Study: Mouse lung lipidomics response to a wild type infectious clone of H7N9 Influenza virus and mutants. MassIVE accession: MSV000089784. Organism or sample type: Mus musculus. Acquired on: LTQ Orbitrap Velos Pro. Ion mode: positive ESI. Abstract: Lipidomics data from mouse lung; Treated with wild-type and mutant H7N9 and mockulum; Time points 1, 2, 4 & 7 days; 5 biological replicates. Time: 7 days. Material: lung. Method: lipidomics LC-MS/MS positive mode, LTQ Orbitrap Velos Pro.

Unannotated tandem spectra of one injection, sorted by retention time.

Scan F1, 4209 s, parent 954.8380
  602.6277 <4>
  603.7321 <4>
  604.6055 <4>
  605.6476 <5>
  606.5939 <8>
  607.7551 <6>
  608.6462 <6>
  609.6432 <4>
  627.7073 <4>
  628.6583 <6>
  629.6707 <7>
  630.6791 <5>
  631.6260 <4>
  632.5969 <4>
  653.6074 <4>
  654.6254 <6>
  655.6096 <10>
  656.7296 <9>
  657.6926 <6>
  919.8544 <8>
  937.1990 <12>
  937.9167 <100>

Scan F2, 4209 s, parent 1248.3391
  308.2757 <35>
  429.0798 <11>
  478.1360 <48>
  498.1498 <15>
  503.1473 <22>
  609.2869 <16>
  646.7205 <23>
  651.4959 <11>
  913.9769 <13>
  947.7664 <18>
  967.0131 <20>
  1089.9138 <13>
  1149.8766 <20>
  1160.4818 <11>
  1194.4333 <26>
  1199.7709 <20>
  1202.4552 <14>
  1203.2405 <33>
  1212.0914 <37>
  1214.2358 <32>
  1220.3978 <23>
  1230.0812 <100>

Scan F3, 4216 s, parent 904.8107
  95.0856 <86>
  184.0711 <74>
  305.3808 <31>
  445.4353 <42>
  522.1661 <33>
  554.5267 <39>
  601.5129 <63>
  603.5305 <91>
  604.5334 <96>
  605.0952 <45>
  605.5333 <71>
  606.5342 <41>
  623.4951 <100>
  625.5069 <39>
  630.5477 <45>
  649.5122 <61>
  728.9361 <42>

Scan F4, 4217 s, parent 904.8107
  579.6205 <6>
  580.5632 <5>
  599.6012 <11>
  601.6085 <13>
  602.6030 <17>
  603.6301 <33>
  604.6044 <35>
  605.6150 <36>
  606.6364 <20>
  607.6426 <17>
  608.6194 <5>
  621.5786 <18>
  623.5820 <42>
  625.6074 <31>
  627.5839 <5>
  629.6270 <7>
  630.6327 <13>
  631.7036 <8>
  649.6058 <23>
  869.8477 <11>
  886.9208 <8>
  887.8884 <100>

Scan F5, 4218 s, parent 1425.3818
  325.0903 <48>
  326.9625 <8>
  329.0621 <10>
  341.1172 <22>
  341.8695 <21>
  355.0995 <34>
  356.0859 <42>
  373.2270 <9>
  415.1651 <4>
  429.0697 <100>
  430.2099 <39>
  431.0872 <23>
  445.1071 <12>
  503.2343 <32>
  504.2713 <31>
  505.2393 <27>
  838.7402 <13>
  851.5896 <14>
  919.9556 <20>
  922.7637 <17>
  957.8782 <13>
  1170.8699 <19>

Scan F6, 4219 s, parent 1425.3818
  325.1663 <4>
  328.1047 <12>
  341.0232 <24>
  355.1259 <55>
  356.1764 <16>
  415.2453 <12>
  429.1635 <100>
  430.1352 <25>
  503.2220 <31>
  504.0890 <7>
  523.7670 <3>
  577.0910 <11>
  637.0988 <15>
  850.6937 <25>
  1106.3298 <15>
  1170.4657 <13>
  1173.0278 <15>
  1252.4146 <30>
  1266.5382 <14>
  1270.2981 <20>
  1331.2526 <7>
  1375.6423 <14>

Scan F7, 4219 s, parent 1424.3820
  295.7373 <13>
  325.0830 <32>
  327.1005 <19>
  341.2767 <37>
  355.2969 <52>
  429.1252 <100>
  503.1354 <65>
  600.6937 <7>
  644.7297 <23>
  712.6637 <8>
  727.9631 <4>
  801.7573 <15>
  821.6548 <14>
  849.5103 <11>
  994.0698 <7>
  1011.1702 <11>
  1054.2084 <14>
  1169.5509 <26>
  1254.4364 <8>
  1261.3063 <12>
  1344.3077 <9>
  1364.4598 <10>

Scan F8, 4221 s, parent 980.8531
  602.5997 <5>
  603.5594 <6>
  630.6127 <3>
  631.6097 <4>
  633.7367 <3>
  634.7133 <3>
  653.7248 <3>
  655.5947 <3>
  657.6506 <3>
  658.7054 <4>
  679.7225 <5>
  680.6281 <11>
  681.6129 <17>
  682.6931 <6>
  683.6863 <8>
  946.0319 <4>
  963.0176 <7>
  963.9066 <100>

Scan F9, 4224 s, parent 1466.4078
  589.6754 <39>
  726.0084 <63>
  1392.4041 <52>
  1394.5044 <100>
  1448.5339 <19>

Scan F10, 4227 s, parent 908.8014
  95.0854 <31>
  100.9736 <22>
  139.9330 <17>
  151.8036 <24>
  184.0724 <100>
  293.2230 <19>
  311.2354 <81>
  312.2380 <61>
  352.0671 <21>
  383.9868 <18>
  651.5230 <31>
  652.5975 <59>
  669.8024 <22>
  689.0063 <20>
  738.6426 <19>
  846.6601 <21>

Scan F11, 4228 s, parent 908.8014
  311.2145 <3>
  561.5953 <25>
  579.5623 <7>
  580.7202 <3>
  587.6207 <28>
  611.6176 <15>
  623.5505 <11>
  624.6017 <5>
  625.5972 <10>
  626.6351 <4>
  649.5992 <9>
  650.5887 <12>
  651.6010 <22>
  652.6309 <6>
  873.8826 <3>
  890.9924 <4>
  891.8688 <100>
  892.5931 <3>

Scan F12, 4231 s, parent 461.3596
  99.1331 <31>
  113.1391 <5>
  141.0791 <70>
  148.9839 <13>
  155.0894 <44>
  289.0995 <100>
  303.1063 <64>
  307.1905 <42>
  321.1961 <32>
  443.4481 <22>

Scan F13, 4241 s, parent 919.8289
  552.7467 <9>
  591.5811 <10>
  601.5191 <17>
  602.9663 <14>
  603.6741 <14>
  604.6274 <23>
  606.5980 <10>
  618.7825 <11>
  619.6442 <37>
  620.6447 <100>
  621.7235 <16>
  623.5397 <23>
  635.7081 <10>
  637.6141 <27>
  649.6145 <15>
  663.6682 <19>
  861.1714 <10>
  874.8810 <20>
  877.9889 <9>
  884.9480 <25>
  901.8632 <40>
  902.8159 <46>

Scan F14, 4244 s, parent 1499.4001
  325.1162 <7>
  326.8401 <8>
  341.0696 <54>
  355.2101 <56>
  356.0673 <12>
  369.8387 <8>
  414.9112 <13>
  415.9431 <20>
  429.0777 <100>
  430.1726 <16>
  432.1095 <18>
  503.2059 <70>
  503.8608 <38>
  802.5709 <9>
  866.8085 <13>
  946.8169 <15>
  948.2285 <8>
  1091.4596 <5>
  1112.2727 <12>
  1118.6135 <9>
  1139.0438 <19>
  1465.9808 <12>

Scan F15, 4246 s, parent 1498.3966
  325.0315 <8>
  326.8871 <9>
  341.1753 <31>
  345.0169 <12>
  355.1856 <76>
  358.7941 <5>
  369.1102 <5>
  415.1046 <15>
  429.1418 <100>
  502.3586 <3>
  503.1712 <42>
  897.0652 <11>
  905.2924 <5>
  1021.4606 <4>
  1237.1934 <3>
  1243.5222 <4>
  1429.1726 <12>
  1464.9900 <7>
  1480.6942 <7>

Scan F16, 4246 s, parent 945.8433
  553.4844 <23>
  577.6399 <44>
  578.6064 <28>
  591.7559 <26>
  602.5224 <23>
  603.7249 <79>
  604.6993 <29>
  613.6227 <78>
  616.6949 <28>
  618.6504 <32>
  624.6438 <27>
  641.7303 <34>
  647.6271 <29>
  661.6345 <35>
  662.6631 <32>
  663.7286 <100>
  675.7245 <25>
  689.6201 <56>
  769.7330 <19>
  857.7483 <26>
  927.9333 <61>
  928.9323 <66>

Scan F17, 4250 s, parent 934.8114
  578.5148 <3>
  589.6421 <7>
  601.6003 <6>
  603.7201 <4>
  619.6825 <12>
  623.5981 <28>
  624.5803 <43>
  625.6592 <12>
  626.6748 <27>
  629.8419 <5>
  630.7839 <10>
  635.6442 <8>
  650.6958 <4>
  651.6926 <38>
  652.5980 <100>
  653.6511 <24>
  654.6475 <44>
  899.9181 <4>
  916.9731 <6>
  917.9677 <29>

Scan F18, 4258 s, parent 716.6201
  351.4078 <7>
  370.3553 <85>
  371.3754 <39>
  378.2865 <6>
  483.6524 <5>
  484.5089 <8>
  503.4557 <7>
  575.6093 <41>
  606.7196 <5>
  609.4064 <9>
  631.5575 <7>
  642.6879 <6>
  653.5708 <11>
  656.5870 <15>
  658.1068 <26>
  659.9906 <7>
  670.9919 <7>
  671.6190 <6>
  672.5768 <5>
  680.9103 <19>
  698.7087 <100>
  699.6301 <57>

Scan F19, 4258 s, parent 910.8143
  561.6185 <9>
  563.5532 <11>
  564.6259 <6>
  565.6304 <9>
  602.7351 <8>
  603.5504 <8>
  604.5897 <7>
  605.6818 <7>
  623.7283 <13>
  624.5635 <50>
  625.5673 <87>
  626.5818 <82>
  627.5634 <100>
  628.5851 <52>
  629.6578 <43>
  630.6295 <10>
  652.6686 <7>
  653.6178 <17>
  654.5259 <8>
  891.8932 <6>
  892.9006 <15>
  893.8678 <77>

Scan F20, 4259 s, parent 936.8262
  311.2968 <15>
  312.2857 <15>
  313.2468 <19>
  563.5527 <14>
  605.6311 <16>
  606.6335 <27>
  608.7012 <34>
  624.6636 <14>
  625.5475 <26>
  626.6250 <19>
  627.6410 <13>
  628.6295 <16>
  629.6631 <15>
  635.5935 <23>
  651.6313 <53>
  652.5748 <79>
  653.5598 <47>
  654.5542 <75>
  655.6340 <20>
  680.6755 <22>
  918.8497 <96>
  919.9468 <100>

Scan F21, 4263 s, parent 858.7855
  240.2340 <8>
  537.5911 <63>
  575.5916 <21>
  577.6427 <4>
  585.5283 <13>
  600.5699 <3>
  601.5806 <100>
  602.6101 <11>
  603.5986 <7>
  839.9495 <3>
  840.8519 <21>
  841.8547 <56>

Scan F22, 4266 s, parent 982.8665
  604.6072 <5>
  605.5997 <4>
  632.6495 <5>
  633.6500 <5>
  654.6373 <4>
  655.6302 <6>
  681.6628 <5>
  682.6554 <12>
  683.6613 <17>
  685.6736 <3>
  947.8760 <5>
  965.8901 <100>
  966.6195 <4>

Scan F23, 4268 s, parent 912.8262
  297.2473 <7>
  315.2787 <39>
  316.2693 <13>
  341.3428 <7>
  371.3331 <17>
  553.6589 <10>
  563.6178 <11>
  579.6243 <43>
  580.6076 <28>
  599.6790 <10>
  601.6447 <8>
  605.6494 <7>
  606.6689 <7>
  627.6194 <100>
  628.6271 <77>
  629.6421 <19>
  630.6019 <13>
  655.6627 <48>
  656.6166 <40>
  894.0170 <50>
  894.9292 <68>
  895.8699 <23>

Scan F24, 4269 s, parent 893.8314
  563.5897 <65>
  577.5916 <18>
  578.5789 <28>
  579.5818 <23>
  580.5770 <18>
  591.6036 <30>
  592.6215 <65>
  593.5935 <100>
  594.5842 <76>
  595.5833 <14>
  604.6021 <19>
  605.6016 <48>
  606.5806 <41>
  611.5679 <51>
  618.6212 <15>
  619.6017 <36>
  620.5909 <30>
  637.5446 <16>
  651.5863 <23>
  653.5831 <14>
  875.8260 <30>
  876.8739 <37>

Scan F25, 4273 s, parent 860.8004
  538.6420 <7>
  539.5962 <5>
  561.6890 <37>
  563.5474 <41>
  575.6607 <12>
  577.5884 <5>
  587.5748 <51>
  589.6025 <12>
  601.6561 <7>
  602.6653 <5>
  603.5781 <7>
  604.5507 <4>
  825.9227 <8>
  842.9098 <5>
  843.8334 <100>

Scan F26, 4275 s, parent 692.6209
  368.8478 <3>
  370.3504 <100>
  371.3402 <63>
  372.3206 <3>
  549.6321 <5>
  550.5983 <3>
  551.5604 <6>
  577.5967 <5>
  629.4967 <5>
  632.6082 <7>
  647.6509 <6>
  657.7424 <7>
  673.8372 <8>
  674.6865 <18>
  675.6569 <61>

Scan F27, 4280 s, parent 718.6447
  184.0072 <51>
  248.1858 <5>
  312.0880 <4>
  337.4154 <5>
  369.3687 <28>
  370.3452 <8>
  395.2450 <4>
  447.0953 <6>
  478.3460 <9>
  493.5918 <5>
  549.9846 <5>
  565.4175 <5>
  577.5946 <37>
  619.4901 <8>
  630.7593 <8>
  641.7889 <7>
  660.7411 <6>
  673.8090 <6>
  682.6349 <12>
  686.6632 <6>
  700.7467 <100>
  701.6650 <13>

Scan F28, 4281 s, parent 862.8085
  537.6398 <16>
  551.5723 <7>
  552.5309 <6>
  561.5513 <17>
  562.7236 <15>
  563.5880 <45>
  564.5901 <17>
  565.6302 <29>
  575.5143 <7>
  577.5168 <49>
  578.6248 <100>
  579.5842 <63>
  580.5716 <99>
  588.7219 <16>
  589.5602 <37>
  591.6249 <7>
  603.6252 <10>
  605.6204 <49>
  606.6653 <98>
  827.9274 <6>
  844.8876 <22>
  845.8414 <93>

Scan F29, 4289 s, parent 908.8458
  579.6665 <4>
  580.7078 <7>
  603.7098 <6>
  604.6239 <12>
  605.6545 <47>
  606.6313 <80>
  607.6313 <100>
  608.6273 <83>
  609.6398 <52>
  610.7587 <3>
  625.5870 <30>
  627.5935 <35>
  633.7471 <5>
  634.7496 <5>
  635.6477 <4>
  653.5992 <4>
  892.0094 <29>

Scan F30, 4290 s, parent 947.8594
  591.7816 <17>
  601.6680 <24>
  602.6200 <19>
  604.6482 <26>
  605.6007 <38>
  615.6852 <21>
  619.7205 <18>
  620.6592 <36>
  627.6125 <23>
  631.7621 <17>
  632.8063 <20>
  647.7816 <16>
  648.6476 <57>
  649.5568 <16>
  662.3820 <18>
  669.3799 <18>
  677.6688 <30>
  871.7675 <27>
  887.8102 <26>
  911.9242 <20>
  930.1145 <84>
  930.9624 <100>

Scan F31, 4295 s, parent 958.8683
  601.5121 <4>
  602.6823 <13>
  603.6211 <13>
  604.6370 <6>
  605.6251 <7>
  630.6062 <15>
  631.6383 <18>
  632.6031 <5>
  633.6122 <6>
  656.5996 <3>
  657.6343 <10>
  658.6635 <30>
  659.6437 <40>
  660.6498 <12>
  661.6367 <20>
  685.6660 <6>
  924.0109 <11>
  941.0598 <4>
  941.9451 <100>

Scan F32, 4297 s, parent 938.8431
  589.6339 <14>
  592.6003 <13>
  593.5847 <10>
  606.5652 <10>
  608.7594 <9>
  626.6199 <13>
  627.6921 <18>
  628.5604 <9>
  629.7134 <14>
  632.8624 <9>
  637.7316 <9>
  639.6970 <14>
  653.7365 <29>
  654.7466 <55>
  655.7544 <36>
  656.7000 <17>
  657.6954 <20>
  658.6163 <14>
  880.7751 <8>
  920.4000 <10>
  921.2677 <68>
  921.9396 <100>

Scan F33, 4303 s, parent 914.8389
  555.6893 <15>
  556.6861 <12>
  564.6771 <16>
  565.6990 <13>
  573.6947 <11>
  574.6292 <10>
  575.6903 <8>
  601.6096 <41>
  602.6304 <27>
  603.6394 <14>
  604.6323 <12>
  615.7162 <15>
  617.6720 <9>
  629.6506 <100>
  630.6466 <89>
  631.6434 <30>
  632.6503 <29>
  657.7792 <13>
  658.7477 <15>
  895.9581 <30>
  896.9397 <55>
  897.9331 <88>

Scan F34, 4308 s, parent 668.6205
  311.3320 <5>
  369.3273 <34>
  370.3742 <100>
  371.3931 <68>
  605.6890 <4>
  650.7062 <7>
  651.7563 <13>

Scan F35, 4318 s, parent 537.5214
  123.0933 <3>
  127.1408 <14>
  141.0617 <14>
  155.1274 <19>
  165.1786 <4>
  169.1349 <10>
  183.2113 <7>
  225.2303 <29>
  239.2370 <12>
  257.2770 <7>
  263.3226 <12>
  281.2047 <82>
  282.0195 <18>
  297.3024 <22>
  477.5508 <5>
  481.2774 <3>
  501.3484 <4>
  504.2035 <41>
  505.1361 <4>
  519.5730 <35>
  520.2142 <100>
  521.2718 <9>

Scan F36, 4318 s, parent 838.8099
  95.0854 <7>
  146.9813 <7>
  174.9832 <5>
  176.0970 <6>
  184.0725 <100>
  291.0213 <6>
  306.2775 <5>
  314.8981 <6>
  379.0438 <5>
  434.2970 <6>
  447.3060 <6>
  522.1429 <5>
  551.5074 <7>
  565.5164 <18>
  618.5189 <5>
  622.3145 <7>
  653.5436 <10>
  655.6168 <57>
  668.3820 <6>
  773.5375 <14>
  779.6113 <15>
  814.9709 <5>

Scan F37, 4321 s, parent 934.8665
  577.6170 <6>
  578.5950 <17>
  579.5709 <15>
  603.5585 <3>
  604.6831 <12>
  605.6069 <35>
  606.6170 <82>
  607.6072 <83>
  631.6744 <19>
  632.6565 <64>
  633.6555 <100>
  634.6343 <79>
  635.6288 <94>
  659.7784 <6>
  660.7148 <20>
  661.6799 <28>
  899.8453 <3>
  916.9437 <4>
  917.9280 <68>

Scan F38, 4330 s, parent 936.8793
  579.6650 <12>
  580.6685 <9>
  581.6461 <5>
  605.6692 <21>
  606.6615 <41>
  607.6522 <63>
  608.6372 <62>
  609.6093 <39>
  621.6708 <4>
  632.6260 <20>
  633.6818 <52>
  634.6284 <97>
  635.6633 <100>
  636.6808 <78>
  637.6920 <47>
  655.7608 <6>
  661.8073 <8>
  662.7197 <15>
  663.6918 <8>
  918.5231 <6>
  919.3127 <21>
  919.9844 <69>

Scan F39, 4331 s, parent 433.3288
  99.1005 <15>
  127.0564 <56>
  141.0463 <58>
  148.9657 <19>
  210.9348 <4>
  275.0274 <100>
  289.0655 <93>
  293.1101 <33>
  307.1218 <27>
  318.9388 <4>
  320.8808 <25>
  322.8859 <19>
  414.4413 <3>
  415.3344 <15>

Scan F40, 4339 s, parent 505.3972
  123.0675 <4>
  281.1833 <13>
  283.0015 <10>
  333.4113 <4>
  343.2166 <5>
  355.3488 <4>
  375.3974 <5>
  417.2411 <9>
  429.4228 <5>
  445.4565 <11>
  446.8311 <9>
  447.4886 <13>
  459.4682 <7>
  460.3922 <21>
  463.4248 <6>
  469.5145 <5>
  470.4637 <5>
  486.5254 <11>
  487.4566 <100>
  488.4780 <26>
  489.1786 <6>
  496.8534 <8>

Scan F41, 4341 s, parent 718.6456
  127.9061 <4>
  184.0723 <100>
  192.1397 <5>
  200.9479 <4>
  446.5324 <5>
  516.1126 <7>
  527.8073 <5>
  539.9043 <4>
  646.7639 <5>

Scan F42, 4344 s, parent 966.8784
  593.7312 <9>
  598.6818 <8>
  617.6442 <5>
  619.6779 <5>
  625.7333 <5>
  645.6998 <7>
  654.8446 <5>
  681.6345 <9>
  682.7472 <11>
  683.7297 <7>
  684.7209 <24>
  685.7289 <5>
  710.7094 <5>
  711.6409 <5>
  881.4810 <13>
  906.8517 <14>
  935.0944 <5>
  937.1106 <6>
  948.9148 <100>
  949.9146 <90>
  950.5718 <5>
  951.4537 <5>

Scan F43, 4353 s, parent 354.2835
  103.0628 <100>
  175.0982 <73>
  337.2640 <30>

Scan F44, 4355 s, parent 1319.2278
  813.6235 <12>
  852.4558 <7>
  938.9982 <8>
  1008.0822 <8>
  1092.0945 <9>
  1163.3118 <5>
  1189.4021 <6>
  1190.3027 <7>
  1205.1329 <14>
  1214.4889 <8>
  1225.0834 <8>
  1231.4740 <16>
  1245.4644 <8>
  1258.9590 <22>
  1261.3966 <6>
  1273.3715 <8>
  1274.8757 <10>
  1275.6871 <6>
  1284.5730 <8>
  1300.4170 <27>
  1301.4581 <100>
  1302.4447 <14>

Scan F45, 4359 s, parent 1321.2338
  354.3510 <22>
  941.1000 <16>
  1017.2303 <17>
  1067.7286 <17>
  1115.0144 <18>
  1137.3927 <22>
  1149.1603 <14>
  1173.1964 <14>
  1204.3324 <18>
  1205.6764 <16>
  1227.3636 <18>
  1233.7024 <30>
  1242.4393 <15>
  1252.4440 <18>
  1261.2545 <20>
  1276.7029 <19>
  1277.4979 <15>
  1285.3463 <57>
  1292.0775 <39>
  1302.4047 <100>
  1303.2828 <37>
  1304.5291 <30>

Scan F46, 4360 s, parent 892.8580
  563.6376 <38>
  564.7700 <10>
  565.5948 <48>
  577.6112 <32>
  579.5795 <12>
  590.6964 <8>
  591.6243 <100>
  592.7053 <28>
  593.6257 <53>
  594.6121 <5>
  604.5756 <4>
  605.5551 <36>
  610.6466 <8>
  612.8466 <5>
  618.7061 <7>
  619.6852 <38>
  633.6377 <5>
  833.7500 <5>
  847.9501 <7>
  857.7001 <8>
  874.6514 <23>
  875.8470 <45>

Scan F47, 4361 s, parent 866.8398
  184.0383 <9>
  537.5881 <23>
  539.6163 <7>
  551.5198 <19>
  564.6461 <17>
  565.6381 <100>
  566.4954 <17>
  567.5636 <17>
  579.6262 <31>
  581.5886 <7>
  592.6311 <16>
  593.6742 <33>
  595.1353 <7>
  607.6732 <8>
  610.7113 <28>
  681.7345 <15>
  806.7855 <25>
  807.6587 <44>
  808.7695 <13>
  831.6028 <8>
  848.8643 <56>
  849.7976 <40>

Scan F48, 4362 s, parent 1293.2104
  781.5596 <9>
  865.7158 <24>
  993.0338 <3>
  1040.3865 <6>
  1095.0250 <19>
  1110.1644 <13>
  1148.4531 <7>
  1152.2507 <12>
  1163.3318 <12>
  1188.4105 <15>
  1190.1460 <11>
  1219.6703 <17>
  1230.3656 <27>
  1233.4314 <49>
  1247.3221 <12>
  1257.2753 <46>
  1263.0891 <13>
  1274.4420 <27>
  1275.4630 <100>

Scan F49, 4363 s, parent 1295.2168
  1013.2534 <8>
  1018.4371 <6>
  1040.0728 <9>
  1041.0746 <11>
  1041.8916 <22>
  1042.9607 <51>
  1043.9519 <7>
  1085.8960 <10>
  1128.0336 <8>
  1141.0289 <8>
  1163.4674 <12>
  1166.0626 <9>
  1185.3799 <7>
  1190.4458 <11>
  1231.5122 <10>
  1232.3224 <7>
  1236.2488 <12>
  1241.4597 <10>
  1249.2112 <10>
  1251.5331 <8>
  1277.3038 <100>
  1278.3508 <14>

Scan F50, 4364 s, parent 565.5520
  141.0854 <27>
  155.1749 <43>
  169.1803 <42>
  183.1686 <27>
  197.2467 <17>
  211.2094 <11>
  225.2598 <39>
  239.2932 <19>
  263.3055 <29>
  267.2509 <20>
  281.2544 <100>
  291.3456 <26>
  297.3122 <22>
  309.3226 <81>
  325.2833 <55>
  371.0561 <66>
  505.3456 <11>
  507.5442 <20>
  519.8302 <20>
  529.6058 <27>
  547.4991 <75>
  548.4328 <37>

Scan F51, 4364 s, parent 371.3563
  116.9675 <30>
  118.9833 <3>
  135.1166 <3>
  147.1159 <4>
  148.1195 <4>
  162.1349 <4>
  195.0349 <100>
  268.9484 <8>
  310.9954 <5>
  371.3568 <93>

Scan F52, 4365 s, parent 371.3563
  135.0336 <20>
  148.0704 <19>
  161.0922 <23>
  162.0791 <24>
  194.9916 <19>
  204.1143 <22>
  216.2016 <21>
  230.1454 <22>
  234.1770 <31>
  243.1866 <20>
  244.1895 <53>
  245.2084 <33>
  258.1866 <35>
  259.1909 <29>
  260.2036 <35>
  261.2725 <19>
  274.2157 <33>
  275.3144 <21>
  288.2469 <31>
  289.2595 <34>
  328.9408 <100>
  353.0943 <19>

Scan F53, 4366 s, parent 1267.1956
  341.2792 <16>
  384.2952 <14>
  623.6626 <20>
  1014.2493 <18>
  1063.4767 <20>
  1067.2849 <18>
  1096.4436 <15>
  1127.2328 <15>
  1148.7766 <22>
  1169.8070 <18>
  1180.2561 <22>
  1195.3667 <14>
  1205.4659 <31>
  1208.4871 <37>
  1212.5728 <21>
  1223.4686 <31>
  1225.3866 <15>
  1232.1443 <96>
  1233.4647 <22>
  1237.4296 <28>
  1249.6865 <27>
  1250.3611 <100>

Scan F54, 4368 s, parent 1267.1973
  583.4906 <4>
  602.6327 <4>
  607.8292 <5>
  820.7527 <6>
  940.0354 <4>
  986.1600 <5>
  1010.8763 <8>
  1016.2574 <5>
  1065.0647 <5>
  1179.4205 <7>
  1190.2399 <7>
  1191.0707 <4>
  1204.4426 <16>
  1205.4850 <9>
  1206.6732 <11>
  1207.3745 <24>
  1214.5784 <6>
  1215.1876 <8>
  1223.2627 <11>
  1232.0256 <7>
  1249.2676 <100>
  1250.2233 <22>

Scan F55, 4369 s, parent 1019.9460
  369.3354 <100>
  635.6289 <10>
  649.6366 <21>
  651.6709 <74>
  653.6532 <8>
  689.7643 <37>
  691.7897 <9>
  697.7681 <19>
  703.7355 <18>
  709.7631 <10>
  717.6355 <11>
  723.7628 <14>
  731.7324 <33>
  735.8149 <9>
  736.7485 <15>
  737.7889 <69>
  738.7549 <10>
  743.8770 <19>
  757.8145 <17>
  907.8636 <10>
  1001.9532 <59>
  1003.0558 <25>

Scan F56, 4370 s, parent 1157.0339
  573.6193 <4>
  575.6057 <19>
  577.5829 <20>
  599.7164 <4>
  601.5623 <43>
  602.6967 <3>
  603.6710 <56>
  605.7308 <7>
  629.6406 <4>
  855.9102 <27>
  857.8225 <100>
  859.0972 <3>
  859.9171 <21>
  865.8688 <4>
  883.9965 <60>
  885.9415 <11>
  1091.9299 <3>
  1121.5546 <3>
  1122.3596 <3>
  1138.3639 <6>
  1139.2036 <14>
  1140.2013 <11>

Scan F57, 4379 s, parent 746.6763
  100.1116 <4>
  184.0723 <100>

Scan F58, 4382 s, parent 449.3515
  85.0963 <21>
  99.0799 <18>
  100.1209 <14>
  141.0340 <78>
  142.0630 <64>
  143.0725 <16>
  148.9149 <8>
  149.9984 <5>
  289.1309 <52>
  290.1283 <96>
  291.1018 <100>
  307.1692 <9>
  308.1647 <34>
  309.1395 <38>
  389.2974 <9>
  391.2335 <11>
  407.2938 <5>
  413.4431 <5>
  430.5133 <12>
  431.3547 <68>
  432.2903 <11>
  433.0657 <6>

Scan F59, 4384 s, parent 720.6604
  184.0728 <92>
  369.3539 <47>
  397.3174 <8>
  551.7089 <8>
  577.6421 <18>
  579.5944 <15>
  603.6198 <8>
  622.6039 <8>
  657.6951 <12>
  658.6464 <6>
  660.6544 <17>
  661.6755 <6>
  662.6262 <7>
  663.7561 <9>
  667.9391 <8>
  675.6385 <13>
  676.8175 <7>
  684.5271 <8>
  685.6508 <29>
  702.6730 <97>
  703.7949 <100>
  711.4004 <6>

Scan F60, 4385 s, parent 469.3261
  212.9934 <5>
  227.1408 <6>
  265.2020 <5>
  329.1412 <95>
  370.2682 <6>
  381.3844 <5>
  395.3336 <7>
  408.7402 <10>
  409.3889 <16>
  410.2548 <5>
  411.2925 <6>
  423.4328 <18>
  424.4187 <16>
  433.3744 <13>
  434.3838 <5>
  450.3130 <22>
  451.3702 <100>
  452.3708 <40>
  460.7441 <11>
